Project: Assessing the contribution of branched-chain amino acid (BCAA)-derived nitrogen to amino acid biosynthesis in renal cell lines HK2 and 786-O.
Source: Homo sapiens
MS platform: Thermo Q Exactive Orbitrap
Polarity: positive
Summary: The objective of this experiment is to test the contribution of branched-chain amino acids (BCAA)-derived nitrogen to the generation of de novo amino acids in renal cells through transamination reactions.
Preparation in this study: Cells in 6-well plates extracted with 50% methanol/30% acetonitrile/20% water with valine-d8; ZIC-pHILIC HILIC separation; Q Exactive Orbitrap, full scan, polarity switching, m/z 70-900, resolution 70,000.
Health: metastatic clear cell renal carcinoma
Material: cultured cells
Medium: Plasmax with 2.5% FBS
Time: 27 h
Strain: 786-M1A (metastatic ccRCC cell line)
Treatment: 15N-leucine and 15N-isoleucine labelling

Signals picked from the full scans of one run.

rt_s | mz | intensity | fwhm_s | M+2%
834 | 189.159 | 2.3e6 | 14 | 17
837 | 137.086 | 2.6e6 | 10 | -
837 | 114.091 | 2.5e6 | 13 | -
837 | 137.115 | 1.4e6 | 11 | -
838 | 137.075 | 3.6e6 | 14 | -
838 | 137.027 | 1.2e6 | 20 | -
840 | 139.017 | 2.1e6 | 107 | -
840 | 137.089 | 1.2e6 | 10 | -
842 | 136.062 | 3.2e6 | 5 | -
846 | 139.017 | 2.2e6 | 8 | -
859 | 133.097 | 4.8e6 | 17 | -
860 | 116.070 | 3.2e6 | 17 | -
868 | 161.128 | 5.3e6 | 16 | -
868 | 144.102 | 1.4e6 | 16 | -
873 | 157.170 | 1.3e6 | 269 | -
881 | 322.076 | 3.4e6 | 10 | 2
888 | 246.181 | 6.7e6 | 14 | 1
909 | 89.107 | 2.3e6 | 53 | -
913 | 147.112 | 8.0e6 | 16 | -
913 | 130.086 | 3.5e6 | 16 | -
932 | 89.107 | 2.7e6 | 22 | -
933 | 139.018 | 2.8e6 | 118 | -
937 | 175.119 | 2.3e6 | 16 | -
939 | 89.107 | 2.9e6 | 11 | -
952 | 89.107 | 3.2e6 | 63 | -
969 | 218.186 | 1.8e6 | 49 | -
977 | 139.018 | 2.8e6 | 72 | -
1003 | 146.165 | 9.0e6 | 215 | -
1003 | 146.980 | 3.8e6 | 202 | -
1003 | 114.091 | 2.8e6 | 200 | -
1003 | 111.117 | 2.4e6 | 207 | -
1003 | 97.991 | 1.3e6 | 255 | -
1003 | 250.999 | 1.3e6 | 398 | -
1004 | 330.008 | 1.1e6 | 400 | -
1012 | 89.107 | 1.7e6 | 28 | -
1042 | 202.921 | 1.9e6 | 32 | -
1043 | 212.032 | 1.7e6 | 18 | -
1043 | 268.893 | 1.3e6 | 24 | -
1045 | 309.203 | 3.2e6 | 31 | -
1047 | 128.968 | 1.8e6 | 8 | -
1049 | 128.953 | 4.2e8 | 20 | -
1049 | 234.917 | 1.1e8 | 18 | 1
1049 | 252.928 | 1.2e7 | 18 | -
1049 | 486.864 | 9.1e6 | 15 | 3
1049 | 552.809 | 5.9e6 | 14 | -
1049 | 654.827 | 5.1e6 | 13 | 5
1049 | 358.892 | 5.0e6 | 16 | -
1049 | 314.902 | 5.0e6 | 16 | -
1049 | 716.827 | 4.6e6 | 13 | -
1049 | 530.827 | 3.3e6 | 14 | -
1049 | 676.809 | 3.1e6 | 13 | -
1049 | 614.809 | 3.1e6 | 14 | -
1049 | 636.791 | 2.8e6 | 13 | -
1049 | 658.773 | 2.4e6 | 12 | -
1049 | 592.801 | 2.0e6 | 14 | 6
1049 | 354.894 | 1.9e6 | 15 | -
1049 | 698.791 | 1.7e6 | 14 | -
1049 | 720.773 | 1.2e6 | 13 | -
1050 | 274.909 | 7.9e7 | 16 | 1
1050 | 168.946 | 6.0e7 | 19 | -
1050 | 318.899 | 3.4e7 | 16 | 3
1050 | 340.881 | 3.2e7 | 16 | 2
1050 | 296.917 | 2.0e7 | 18 | 2
1050 | 380.873 | 1.7e7 | 14 | 2
1050 | 402.881 | 1.7e7 | 16 | 3
1050 | 380.899 | 1.2e7 | 16 | 3
1050 | 446.845 | 1.2e7 | 14 | -
1050 | 208.938 | 1.1e7 | 18 | -
1050 | 424.863 | 1.1e7 | 15 | -
1050 | 464.882 | 9.7e6 | 16 | 5
1050 | 526.882 | 9.7e6 | 15 | 4
1050 | 548.864 | 7.6e6 | 15 | -
1050 | 570.845 | 7.1e6 | 14 | 4
1050 | 632.846 | 6.7e6 | 14 | 5
1050 | 486.837 | 6.1e6 | 14 | 3
1050 | 508.845 | 5.2e6 | 14 | 2
1050 | 592.827 | 3.8e6 | 13 | -
1050 | 694.846 | 3.5e6 | 13 | 7
1050 | 420.866 | 2.6e6 | 14 | -
1050 | 185.114 | 1.1e6 | 20 | -
1052 | 610.864 | 3.9e6 | 14 | -
1052 | 358.917 | 3.0e6 | 16 | -
1052 | 738.809 | 2.0e6 | 12 | -
1052 | 398.884 | 1.4e6 | 14 | -
1052 | 128.947 | 1.3e6 | 18 | -
1052 | 106.971 | 1.2e6 | 22 | -
1052 | 128.994 | 1.1e6 | 13 | -
1053 | 212.935 | 4.9e6 | 19 | -
1053 | 130.957 | 2.7e6 | 20 | -
1053 | 128.969 | 2.3e6 | 8 | -
1053 | 442.900 | 1.6e6 | 16 | -
1053 | 128.936 | 1.2e6 | 10 | -
1053 | 169.980 | 1.2e6 | 20 | -
1054 | 128.957 | 2.2e6 | 20 | -
1056 | 78.955 | 1.8e6 | 5 | -
1058 | 396.847 | 4.3e6 | 12 | 7
1058 | 502.837 | 1.7e6 | 13 | -
1058 | 648.819 | 1.5e6 | 12 | -
1058 | 568.783 | 1.3e6 | 10 | -
1058 | 670.801 | 1.1e6 | 10 | -
1058 | 502.811 | 1.1e6 | 12 | -
1059 | 356.855 | 6.1e6 | 12 | 8
1059 | 418.855 | 3.1e6 | 13 | 8
1059 | 78.955 | 2.7e6 | 4 | -
1059 | 462.819 | 2.2e6 | 12 | -
1059 | 440.837 | 1.9e6 | 12 | -
1059 | 564.837 | 1.8e6 | 12 | 10
1059 | 586.819 | 1.2e6 | 12 | -
1059 | 524.820 | 1.2e6 | 12 | -
1061 | 250.891 | 2.3e7 | 14 | 7
1061 | 290.883 | 1.4e7 | 13 | 7
1061 | 334.873 | 6.8e6 | 13 | 7
1061 | 312.891 | 3.3e6 | 14 | 7
1061 | 268.901 | 2.9e6 | 14 | -
1061 | 542.856 | 2.3e6 | 13 | 8
1061 | 480.856 | 2.2e6 | 12 | -
1061 | 224.912 | 2.0e6 | 15 | -
1061 | 228.909 | 1.4e6 | 15 | -
1062 | 144.927 | 7.6e7 | 17 | 7
1062 | 184.919 | 1.4e7 | 15 | 8
1062 | 396.873 | 2.5e6 | 13 | -
1062 | 111.117 | 1.4e6 | 8 | -
1062 | 412.821 | 1.2e6 | 12 | -
1063 | 306.857 | 3.8e6 | 13 | 15
1063 | 372.829 | 2.0e6 | 10 | -
1063 | 350.847 | 2.0e6 | 13 | -
1065 | 266.865 | 6.5e6 | 13 | -
1066 | 160.901 | 1.6e7 | 14 | 15
1066 | 200.893 | 3.9e6 | 14 | -
1066 | 78.955 | 3.2e6 | 12 | -
1066 | 282.839 | 1.3e6 | 12 | -
1067 | 94.929 | 1.9e6 | 12 | -
1067 | 176.875 | 1.4e6 | 14 | -
1070 | 325.177 | 1.5e6 | 26 | 10
1074 | 104.070 | 1.1e6 | 10 | -
1075 | 250.050 | 5.0e6 | 77 | 8
1078 | 171.112 | 4.4e6 | 17 | -
1080 | 129.138 | 1.1e6 | 256 | -
1100 | 146.980 | 3.1e6 | 125 | -
1112 | 104.070 | 2.1e6 | 43 | -
1118 | 136.075 | 1.1e6 | 21 | -
1123 | 146.165 | 9.4e6 | 230 | -
1131 | 111.117 | 2.3e6 | 95 | -
1136 | 139.018 | 2.5e6 | 66 | -
1137 | 171.112 | 5.9e6 | 60 | -
1162 | 135.101 | 1.5e6 | 506 | -
1163 | 111.117 | 2.6e6 | 48 | -
1207 | 146.980 | 2.1e6 | 25 | -
1225 | 146.980 | 1.8e6 | 20 | -
1226 | 139.018 | 2.8e6 | 113 | -
1226 | 97.991 | 1.5e6 | 202 | -
1226 | 135.101 | 1.5e6 | 262 | -
1248 | 212.095 | 3.4e7 | 226 | 5
1248 | 234.076 | 6.5e6 | 108 | 5
1257 | 139.018 | 2.4e6 | 148 | -
1259 | 146.980 | 1.9e6 | 22 | -
1265 | 194.084 | 6.3e6 | 222 | 5
1265 | 305.251 | 2.5e6 | 295 | -
1278 | 276.195 | 4.3e6 | 22 | 2
1282 | 288.252 | 5.0e6 | 14 | 2
1282 | 310.234 | 2.1e6 | 14 | -
1282 | 98.984 | 1.2e6 | 22 | -
1287 | 316.284 | 1.8e6 | 16 | -
1289 | 388.226 | 1.3e6 | 16 | -
1290 | 279.158 | 1.1e6 | 36 | -
1329 | 151.032 | 1.2e6 | 39 | 6
1392 | 100.112 | 1.5e6 | 138 | -
1409 | 100.112 | 1.4e6 | 13 | -
1412 | 228.268 | 1.8e6 | 26 | -
1432 | 83.060 | 1.5e6 | 154 | -
1467 | 83.060 | 1.6e6 | 9 | -
1475 | 83.060 | 1.7e6 | 10 | -
1481 | 101.071 | 1.1e6 | 19 | -
